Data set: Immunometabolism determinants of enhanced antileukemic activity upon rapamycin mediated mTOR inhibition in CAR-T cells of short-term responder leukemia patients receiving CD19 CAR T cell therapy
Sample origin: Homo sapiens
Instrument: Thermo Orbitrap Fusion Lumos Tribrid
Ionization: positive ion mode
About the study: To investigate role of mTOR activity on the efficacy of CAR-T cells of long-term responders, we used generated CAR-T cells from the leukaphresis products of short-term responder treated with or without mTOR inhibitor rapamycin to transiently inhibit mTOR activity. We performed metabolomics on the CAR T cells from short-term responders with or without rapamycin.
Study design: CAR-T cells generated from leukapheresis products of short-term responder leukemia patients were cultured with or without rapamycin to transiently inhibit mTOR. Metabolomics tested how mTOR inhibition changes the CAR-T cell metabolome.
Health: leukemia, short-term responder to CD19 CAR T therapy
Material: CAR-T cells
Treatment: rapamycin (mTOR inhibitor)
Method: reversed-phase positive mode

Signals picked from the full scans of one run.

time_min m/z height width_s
12.77 429.2479 4.5e5 8
12.77 393.1889 2.8e5 102
12.77 165.1637 2.8e5 15
12.78 175.1482 7.5e5 6
12.78 229.1800 4.5e5 6
12.78 395.1677 3.4e5 82
12.78 203.1430 3.0e5 22
12.79 301.0756 1.6e6 4
12.79 191.1431 4.3e5 6
12.81 251.2006 1.7e6 8
12.81 257.1746 9.3e5 7
12.81 575.3036 6.0e5 33
12.81 293.1092 5.2e5 4
12.81 203.1794 3.1e5 15
12.81 221.1173 2.8e5 6
12.82 279.1580 5.7e5 89
12.82 313.2010 2.9e5 46
12.82 633.3454 2.8e5 30
12.83 302.3056 1.2e6 4
12.84 343.1880 7.3e5 4
12.84 169.1223 4.3e5 55
12.84 177.0911 2.8e5 4
12.84 502.2693 2.8e5 17
12.84 253.1619 2.7e5 16
12.85 437.2146 5.1e5 112
12.85 291.1587 3.9e5 12
12.85 258.2792 3.5e5 4
12.86 273.1880 8.7e5 51
12.86 555.3144 3.9e5 110
12.86 388.2693 3.6e5 41
12.86 316.1755 3.4e5 57
12.86 137.0597 2.8e5 94
12.87 262.1778 1.4e6 4
12.87 223.1694 1.0e6 7
12.87 498.3635 4.9e5 6
12.87 453.2096 4.8e5 89
12.87 300.2172 3.9e5 13
12.87 460.2233 3.2e5 43
12.88 318.3003 4.5e5 3
12.88 553.2988 3.5e5 55
12.88 415.2323 3.1e5 18
12.88 246.1701 3.0e5 5
12.88 376.1963 3.0e5 21
12.89 265.1796 7.0e5 45
12.89 272.1856 5.6e5 5
12.89 224.0634 4.8e5 5
12.89 506.2959 3.6e5 90
12.90 248.0589 3.9e5 4
12.90 225.0608 3.8e5 4
12.90 225.1963 3.7e5 2
12.91 457.2044 3.1e5 75
12.91 332.2432 2.9e5 15
12.91 455.2642 2.8e5 43
12.92 343.2954 4.3e5 5
12.92 165.1638 3.1e5 6
12.92 314.2327 3.0e5 13
12.93 239.1827 1.2e6 52
12.93 225.1487 6.7e5 9
12.93 297.2063 4.6e5 15
12.93 272.2220 4.4e5 5
12.93 352.1965 3.7e5 74
12.94 254.2115 4.9e5 5
12.96 279.1209 3.6e5 74
12.96 342.2273 2.8e5 4
12.97 316.3210 4.9e5 4
12.97 399.2375 3.7e5 56
12.97 500.2540 2.8e5 34
12.98 511.2514 4.7e5 146
12.98 343.2111 3.3e5 66
12.98 457.2042 2.9e5 7
12.99 279.2318 1.4e6 5
12.99 297.2426 1.0e6 4
12.99 355.2456 1.0e6 4
12.99 435.2358 5.4e5 6
12.99 395.2423 4.5e5 14
12.99 430.2799 3.5e5 14
12.99 290.1964 2.9e5 41
13.00 413.2534 1.1e6 4
13.00 333.2635 9.2e5 4
13.00 559.3086 5.0e5 44
13.02 558.4207 1.0e6 6
13.02 531.2774 4.1e5 101
13.02 263.2006 2.9e5 17
13.03 409.1622 1.7e6 4
13.03 121.0648 3.8e5 7
13.04 432.2379 1.4e6 4
13.04 304.3001 7.1e5 4
13.04 307.1531 6.9e5 10
13.04 330.2275 3.7e5 73
13.04 425.1362 3.6e5 3
13.04 185.1173 2.8e5 22
13.05 485.2725 5.8e5 121
13.06 285.2061 1.1e6 20
13.06 525.2673 3.1e5 88
13.07 497.2357 5.0e5 70
13.07 305.1734 4.3e5 24
13.07 412.3213 4.2e5 3
13.07 265.1045 4.2e5 6
13.07 411.2727 4.0e5 10
13.07 475.2514 3.2e5 8
13.07 253.2162 3.2e5 16
13.07 429.2098 3.2e5 56
13.09 415.2117 8.7e5 4
13.09 249.1850 5.4e5 49
13.09 153.0546 3.7e5 132
13.09 171.1380 3.2e5 3
13.09 333.1677 3.2e5 3
13.09 467.2253 3.2e5 89
13.09 378.2484 3.1e5 11
13.10 226.1228 8.2e5 4
13.10 321.2047 4.4e5 47
13.10 371.2790 4.3e5 4
13.10 379.2107 3.8e5 107
13.11 495.2569 5.0e5 106
13.11 374.2536 4.4e5 75
13.11 422.2748 3.2e5 22
13.11 617.3503 2.9e5 9
13.11 328.2484 2.9e5 14
13.11 629.3141 2.7e5 16
13.12 241.1799 4.2e5 23
13.12 217.1223 3.9e5 6
13.13 149.0233 1.1e6 4
13.13 263.1639 9.6e5 6
13.13 449.1488 7.2e5 11
13.14 177.0547 6.4e5 4
13.14 233.1538 2.7e5 85
13.15 271.1903 6.5e5 6
13.15 631.3298 4.2e5 85
13.15 371.1679 3.4e5 48
13.15 223.0963 3.1e5 6
13.15 527.2835 3.0e5 16
13.15 509.2729 2.8e5 14
13.16 464.2852 3.9e5 92
13.17 242.2116 9.8e5 7
13.17 341.2321 3.8e5 13
13.17 556.4051 3.0e5 6
13.18 432.2591 5.4e5 47
13.18 337.2003 4.8e5 80
13.18 272.2583 3.7e5 4
13.19 359.1680 3.9e5 72
13.19 417.2098 3.5e5 35
13.19 244.1545 3.0e5 4
13.19 392.2643 2.9e5 11
13.20 543.3140 3.8e5 33
13.20 145.1012 2.9e5 15
13.21 449.3486 7.9e5 4
13.21 465.2463 5.4e5 94
13.21 469.2780 3.0e5 11
13.21 537.2672 2.9e5 40
13.21 495.2960 2.7e5 12
13.22 768.5375 1.1e6 4
13.22 221.1173 3.4e5 28
13.22 113.0167 3.3e5 9
13.22 474.2697 3.0e5 8
13.23 432.2380 7.8e5 4
13.23 448.2905 3.7e5 50
13.23 377.2326 2.8e5 9
13.24 255.1955 1.9e6 7
13.24 437.1934 1.1e6 4
13.24 279.1951 4.6e5 99
13.24 453.2474 4.5e5 117
13.24 272.2220 3.7e5 12
13.24 345.1897 3.6e5 78
13.24 369.1519 3.0e5 5
13.25 276.1934 8.5e5 4
13.25 237.1120 6.9e5 5
13.25 330.3366 6.0e5 4
13.25 191.1795 3.7e5 5
13.25 460.2699 3.6e5 3
13.25 219.1745 3.4e5 15
13.25 153.1274 3.2e5 118
13.26 333.1673 9.5e5 4
13.26 267.1215 6.8e5 8
13.26 171.1380 6.7e5 5
13.26 550.3510 3.4e5 9
13.26 313.2011 3.4e5 14
13.27 459.2574 3.8e5 28
13.27 251.0002 3.4e5 4
13.27 589.2827 2.9e5 15
13.28 331.0022 6.5e5 6
13.28 531.2405 3.4e5 4
13.28 300.2535 3.2e5 6
13.28 581.3307 2.7e5 14
13.29 277.1425 2.7e5 7
13.30 216.1383 3.8e5 3
13.30 532.3114 2.7e5 6
13.31 629.3141 2.9e5 6
13.31 333.2048 2.8e5 15
13.31 435.2368 2.8e5 9
13.31 332.1704 2.7e5 6
13.32 453.1884 8.2e5 7
13.32 133.0647 5.0e5 7
13.33 431.2064 8.7e5 7
13.33 360.2381 5.5e5 101
13.33 478.3009 4.9e5 73
13.33 526.2869 3.8e5 6
13.33 460.2905 3.7e5 35
13.33 378.2485 3.5e5 32
13.33 292.1757 3.2e5 32
13.33 338.2173 3.0e5 7
13.33 344.2067 2.9e5 6
13.33 392.2643 2.7e5 9
13.34 297.1330 1.4e6 20
13.34 616.4630 9.2e5 6
13.34 571.2724 3.2e5 25
13.34 346.2587 2.7e5 9
13.34 527.2842 2.7e5 6
13.35 415.2321 3.6e5 26
13.35 475.2514 3.0e5 11
13.36 510.2908 4.3e5 57
13.37 283.1904 1.9e6 6
13.37 452.2490 8.7e5 11
13.37 617.4661 3.7e5 5
13.37 480.2806 3.1e5 4
13.37 395.1677 2.9e5 29
13.37 183.1380 2.8e5 31
13.37 253.2162 2.8e5 5
13.37 463.2682 2.7e5 6
13.38 448.1649 1.3e6 4
13.38 573.2880 5.3e5 29
13.38 305.1735 5.1e5 9
13.38 300.2172 4.2e5 4
13.38 363.2164 3.2e5 35
13.38 140.9957 2.7e5 14
13.38 145.1012 2.7e5 3
13.39 281.2111 5.3e5 20
13.39 418.2799 2.7e5 24
13.40 328.2482 4.6e5 19
13.40 457.2044 4.3e5 60
13.40 364.1965 2.9e5 12
13.40 348.2379 2.8e5 21
13.40 591.2978 2.8e5 4
13.41 515.2461 5.7e5 25
13.41 221.1901 3.7e5 8
13.41 446.2749 3.6e5 75
13.41 325.2375 3.3e5 10
13.41 316.2119 3.2e5 26
13.41 365.1571 3.0e5 10
13.41 268.1989 2.8e5 6
13.42 402.3577 3.9e5 4
13.42 511.2901 3.1e5 11
13.42 402.2851 2.8e5 21
13.43 332.3312 8.2e5 4
13.43 444.2283 3.5e5 27
13.46 337.2354 1.2e6 8
13.46 295.1170 8.1e5 7
13.46 846.4418 7.0e5 3
13.46 818.4231 5.2e5 2
13.46 823.3787 4.9e5 2
13.46 107.0855 3.6e5 36
13.46 422.2749 3.2e5 13
13.46 353.2686 2.9e5 9
13.47 135.0804 1.9e6 5
13.47 453.1675 1.5e6 5
13.47 397.2007 5.8e5 5
13.47 243.1953 4.3e5 40
13.47 379.2468 3.9e5 37
13.47 313.2012 3.0e5 5
13.47 543.3137 2.9e5 3
13.48 235.1329 8.0e5 12
13.48 382.2435 3.4e5 48
13.48 449.2524 3.2e5 9
13.48 365.1571 2.8e5 10
13.49 295.1906 1.4e6 8
13.49 502.2933 4.2e5 4
13.49 284.3313 4.2e5 4
13.49 569.2932 3.9e5 81
13.49 315.1800 3.1e5 10
13.49 111.0440 3.1e5 22
13.49 583.3459 2.9e5 13
13.49 100.0133 2.8e5 7
13.50 330.2639 6.8e5 27
13.50 421.2590 3.8e5 43
13.51 313.2375 1.3e6 8
13.51 553.2988 3.9e5 19
13.51 339.2163 3.8e5 51
13.51 231.2109 3.6e5 6
13.51 186.1853 3.5e5 4
13.51 479.2624 3.4e5 73
13.51 336.2231 3.4e5 2
13.52 191.1431 9.0e5 4
13.54 256.2271 6.2e5 6
13.54 316.1755 3.2e5 7
13.54 403.2318 2.8e5 12
13.55 267.2320 8.4e5 9
13.55 307.2262 4.0e5 32
13.56 557.2930 7.2e5 70
13.56 372.3470 5.5e5 6
13.56 310.2013 4.4e5 2
13.56 393.2264 3.8e5 70
13.56 467.2253 3.2e5 13
13.56 155.0703 2.9e5 17
13.57 534.2554 4.3e5 4
13.57 388.2330 3.7e5 105
13.57 591.2985 2.9e5 9
13.58 537.3045 3.6e5 27
13.58 233.1538 3.5e5 12
13.58 386.1869 3.4e5 8
13.58 145.1012 3.2e5 21
13.58 417.2095 3.1e5 4
13.58 177.0911 3.0e5 50
13.58 330.1910 3.0e5 4
13.59 439.2692 3.7e5 56
13.59 467.2996 3.3e5 13
13.59 509.2727 3.2e5 21
13.60 172.1695 4.7e5 4
13.60 221.1902 3.3e5 7
13.61 402.2850 3.3e5 5
13.61 611.3411 2.7e5 5
13.62 326.3782 6.2e5 4
13.62 437.2538 4.2e5 85
13.62 391.2468 4.1e5 51
13.62 387.2372 2.9e5 5
13.62 388.2693 2.9e5 19
13.62 268.2272 2.9e5 2
13.63 191.1795 6.9e5 5
13.63 355.0700 6.2e5 10
13.63 151.1481 4.7e5 32
13.63 555.2773 4.5e5 87
13.63 407.2045 3.6e5 111
13.63 100.0132 3.0e5 7
13.63 671.3612 3.0e5 25
13.63 398.2385 2.8e5 9
13.64 674.5047 1.0e6 7
13.65 689.5594 3.0e5 5
13.66 502.2932 4.4e5 6
13.66 369.2632 4.1e5 32
13.66 633.1393 4.0e5 4
13.67 483.2944 4.5e5 80
13.67 422.2385 3.9e5 12
13.67 449.2523 3.5e5 11
13.67 183.1744 2.9e5 8
13.68 270.2428 7.5e5 13
13.68 371.3268 3.3e5 3
13.68 553.2990 3.2e5 15
13.68 689.3718 3.2e5 5
13.68 435.2731 3.0e5 5
13.69 460.2694 1.2e6 4
13.69 149.0597 6.8e5 5
13.69 337.1045 4.5e5 2
13.69 453.1676 4.3e5 4
13.69 462.2701 2.9e5 15
13.69 365.2681 2.9e5 6
13.69 328.2480 2.8e5 4
13.70 378.2122 1.6e6 6
13.70 335.2198 1.5e6 22
13.70 170.0964 5.7e5 4
13.70 500.2767 4.0e5 3
13.70 597.3249 3.9e5 72
13.70 495.2960 3.2e5 12
13.70 253.2162 2.9e5 3
13.70 527.2466 2.8e5 14
13.71 541.2986 6.5e5 73
13.71 615.3349 4.8e5 55
13.71 323.2211 4.3e5 39
13.71 571.3090 4.1e5 111
13.71 395.2426 3.5e5 13
13.71 318.2640 2.8e5 8
13.71 471.2573 2.7e5 25
13.72 467.2621 6.8e5 96
13.72 277.2162 4.8e5 40
13.72 288.2536 4.3e5 3
13.72 165.1638 3.9e5 16
13.72 333.2054 3.5e5 10
13.72 448.2903 3.3e5 6
13.73 186.1853 6.3e5 6
13.73 539.2829 5.7e5 102
13.73 321.1684 3.1e5 15
13.73 363.2179 2.9e5 4
13.73 587.3043 2.8e5 5
13.74 300.1808 3.6e5 25
13.74 284.3313 3.2e5 3
13.74 330.1912 3.1e5 6
13.74 313.2011 2.7e5 14
13.75 325.2374 6.8e5 8
13.75 288.1961 3.4e5 3
13.75 409.2950 2.9e5 9
13.75 332.1704 2.7e5 9
13.76 300.2536 6.2e5 9
13.76 599.3406 4.6e5 67
13.76 474.3061 3.4e5 19
13.76 449.2890 3.2e5 20
13.76 343.2113 3.1e5 23
13.76 185.1172 3.1e5 8
13.76 407.2789 3.0e5 19
13.77 507.2942 3.0e5 7
13.77 509.3095 2.7e5 19
13.77 387.2376 2.7e5 5
13.78 283.2268 6.0e5 19
13.78 269.2483 3.9e5 5
13.78 392.2531 3.8e5 2
13.78 455.2641 3.6e5 71
13.78 418.2801 3.3e5 8
13.78 203.1430 3.1e5 7
13.78 101.5087 2.7e5 4
13.79 265.2163 7.6e5 42
13.79 356.2792 4.1e5 13
13.79 259.1903 3.7e5 2
13.79 384.3108 3.6e5 8
13.79 369.1522 2.7e5 8
